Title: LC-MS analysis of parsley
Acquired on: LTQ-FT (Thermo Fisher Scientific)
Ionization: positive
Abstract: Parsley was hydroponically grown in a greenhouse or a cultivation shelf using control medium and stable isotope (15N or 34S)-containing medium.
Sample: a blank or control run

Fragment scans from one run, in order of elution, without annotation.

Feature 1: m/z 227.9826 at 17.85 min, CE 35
186.8895 999
209.1591 85
210.0901 93
211.0212 54

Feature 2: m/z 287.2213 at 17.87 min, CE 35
110.9367 74
121.0684 145
125.0773 213
137.1199 102
159.0407 90
160.9938 46
162.0662 44
162.9943 176
174.8941 194
188.8691 125
198.9958 419
203.9634 52
222.8329 229
224.9001 394
229.0255 115
240.9014 163
244.2500 64
246.0026 311
246.7275 41
269.2258 727
269.8870 279
271.0244 999
271.8996 90
277.0139 52

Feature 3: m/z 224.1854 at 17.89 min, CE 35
178.0778 60
182.8970 849
200.8325 62
205.9424 72
207.0143 999
208.0007 391
210.0323 45

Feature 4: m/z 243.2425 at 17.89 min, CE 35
169.0665 72
170.8631 64
173.1278 41
196.9189 74
198.2136 999
200.9909 50
201.9377 217
225.1733 612
226.8365 120

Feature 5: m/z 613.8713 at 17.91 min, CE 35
356.1098 803
541.9396 459
597.2939 999

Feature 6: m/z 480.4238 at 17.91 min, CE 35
407.0399 800
407.7856 296
434.3289 254
435.0272 356
461.7975 943
462.8555 627
464.7157 999

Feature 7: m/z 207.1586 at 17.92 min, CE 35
89.0165 224
133.0283 569
145.1385 311
151.1096 999
189.1805 99
191.0173 45

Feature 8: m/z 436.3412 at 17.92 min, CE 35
391.0005 217
392.0947 999
418.7253 108

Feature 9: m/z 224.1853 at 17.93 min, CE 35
182.8740 772
206.0085 75
207.0435 999
208.0648 425

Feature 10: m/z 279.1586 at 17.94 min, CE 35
148.9397 362
166.9465 73
204.8585 999
232.9503 43
237.7983 234
261.1838 142

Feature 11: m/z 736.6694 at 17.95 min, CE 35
587.2455 999
708.7480 530

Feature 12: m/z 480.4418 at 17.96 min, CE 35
282.2204 435
435.3079 612
435.9366 939
438.2904 424
441.7062 999
444.3286 866
460.9388 934
461.8133 476
462.5591 536

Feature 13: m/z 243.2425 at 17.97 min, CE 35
134.9944 111
153.0372 81
198.1699 999
199.1124 63
200.8952 199
201.9157 60
207.0229 59
225.1634 582
226.9132 46

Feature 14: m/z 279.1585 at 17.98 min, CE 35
148.9887 275
167.0802 58
204.8234 999
237.7428 175
261.1532 143

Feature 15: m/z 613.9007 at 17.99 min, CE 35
270.0736 588
271.1694 521
357.3780 999
568.6082 217
569.5637 530
572.4166 359

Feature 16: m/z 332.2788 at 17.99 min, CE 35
139.1411 45
215.0861 65
234.9851 122
251.1422 221
269.2165 54
272.8207 168
285.8613 43
287.1182 282
288.7971 56
289.9874 117
290.9733 389
291.7520 55
303.8061 62
313.9286 999
314.9794 114

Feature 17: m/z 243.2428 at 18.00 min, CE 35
135.0583 106
153.0583 42
169.0475 53
173.1754 52
187.2150 61
198.1806 999
201.0672 145
201.8569 256
207.0516 82
225.2025 788
225.9894 43

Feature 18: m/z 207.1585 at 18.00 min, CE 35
88.9525 225
133.0352 574
144.9705 290
150.9667 999
189.1290 126
191.0913 42

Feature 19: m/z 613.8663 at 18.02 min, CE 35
358.3109 999
359.0875 178
541.8103 417
549.5377 288
553.7634 362

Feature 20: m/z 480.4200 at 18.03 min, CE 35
382.2649 881
420.1237 999
451.1803 183
462.3482 679

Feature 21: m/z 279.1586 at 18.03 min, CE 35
148.9932 317
166.9609 77
204.7686 999
232.7969 63
237.8420 291
261.0270 195

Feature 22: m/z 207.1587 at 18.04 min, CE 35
88.9423 199
133.0168 477
145.0773 324
151.0045 999
189.0810 101

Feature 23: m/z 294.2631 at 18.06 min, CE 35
249.0028 999

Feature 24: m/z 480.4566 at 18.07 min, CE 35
395.7748 289
437.8158 622
439.0312 229
439.6842 162
452.8144 245
462.9128 999
464.3115 296

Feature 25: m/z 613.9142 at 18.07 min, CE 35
267.0807 223
357.3372 316
543.4617 513
595.0928 497
596.0609 999
597.4067 469

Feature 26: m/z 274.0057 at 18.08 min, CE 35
134.9415 102
136.1236 68
136.9652 129
148.9162 87
159.1054 43
161.0064 117
163.1965 176
163.9742 98
175.0616 137
178.1951 347
182.9436 120
193.8871 128
196.1882 43
198.9421 122
203.1616 127
204.9102 85
211.2170 47
215.0210 129
217.1928 508
218.0945 51
227.2860 154
228.1817 163
232.9016 999
235.8642 69
243.9247 144
245.2718 43
250.9357 127
255.2407 561
256.0946 641
256.9087 148

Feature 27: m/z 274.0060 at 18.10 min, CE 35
94.8751 83
109.0795 135
121.0078 44
123.0944 127
145.1653 63
149.0432 308
157.0089 80
163.1024 145
165.0449 207
166.1356 50
167.0065 50
175.0132 81
187.0440 49
189.1601 330
191.1769 72
203.0865 205
204.1028 263
214.9723 358
217.2688 639
228.0959 109
232.9962 515
250.9001 67
255.1109 385
256.1042 999
257.9957 200

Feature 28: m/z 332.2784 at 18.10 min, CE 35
140.9706 42
171.8861 87
198.1004 45
199.0011 55
205.0626 63
210.7509 59
215.1329 69
234.8983 103
251.1770 62
253.1719 178
254.2217 52
269.1858 162
271.0995 88
272.9456 56
274.1387 55
287.0472 171
289.2944 90
290.2280 292
290.9761 598
305.1715 42
308.9928 87
313.0885 49
313.9268 999
314.9859 324
316.1548 194
317.3631 52

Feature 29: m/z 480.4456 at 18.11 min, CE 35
379.2078 245
409.2747 999
424.2579 359
434.1469 332
434.9814 827
438.8424 585
461.9368 500
462.7730 999

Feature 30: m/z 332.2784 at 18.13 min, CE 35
115.0704 67
173.1911 77
177.8223 61
195.0396 143
202.7947 53
254.0715 98
255.8335 265
261.2621 70
276.6956 203
286.0503 54
287.0978 107
290.7822 450
296.2112 139
308.9236 179
313.9116 999
314.8485 297

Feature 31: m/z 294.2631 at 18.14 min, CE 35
249.0112 999
276.0276 45

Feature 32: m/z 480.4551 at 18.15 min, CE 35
299.0471 118
420.9808 119
433.9379 369
434.7499 140
438.9502 324
451.7066 213
461.9196 999
462.8525 788
465.9298 207

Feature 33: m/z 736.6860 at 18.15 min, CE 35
695.4413 999

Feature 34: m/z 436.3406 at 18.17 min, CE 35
391.0084 999

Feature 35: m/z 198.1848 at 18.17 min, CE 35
66.9184 150
68.9529 461
70.9973 110
72.0454 146
78.9785 215
81.0212 466
81.9757 87
82.9043 987
85.0822 72
85.9126 213
92.9776 457
94.9727 446
96.0370 160
97.0157 999
100.0582 274
106.0221 49
107.0913 604
109.1497 134
109.9646 66
111.0632 255
114.0485 251
121.0831 575
123.0930 59
124.1298 82
125.1193 164
128.1337 272
134.9902 105
139.1644 140
142.1877 73
156.0797 138
156.9198 59
163.1626 77
177.9547 50
180.0960 251
181.0655 71

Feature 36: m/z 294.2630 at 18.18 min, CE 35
249.0555 999
276.1148 44

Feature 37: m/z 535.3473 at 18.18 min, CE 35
267.1152 122
281.1488 460
519.3122 999

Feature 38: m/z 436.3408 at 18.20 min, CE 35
279.1372 59
391.1566 999

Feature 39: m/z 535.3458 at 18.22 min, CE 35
267.1938 104
281.0353 354
519.3091 999

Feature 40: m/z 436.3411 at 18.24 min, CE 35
148.9357 48
390.9486 999
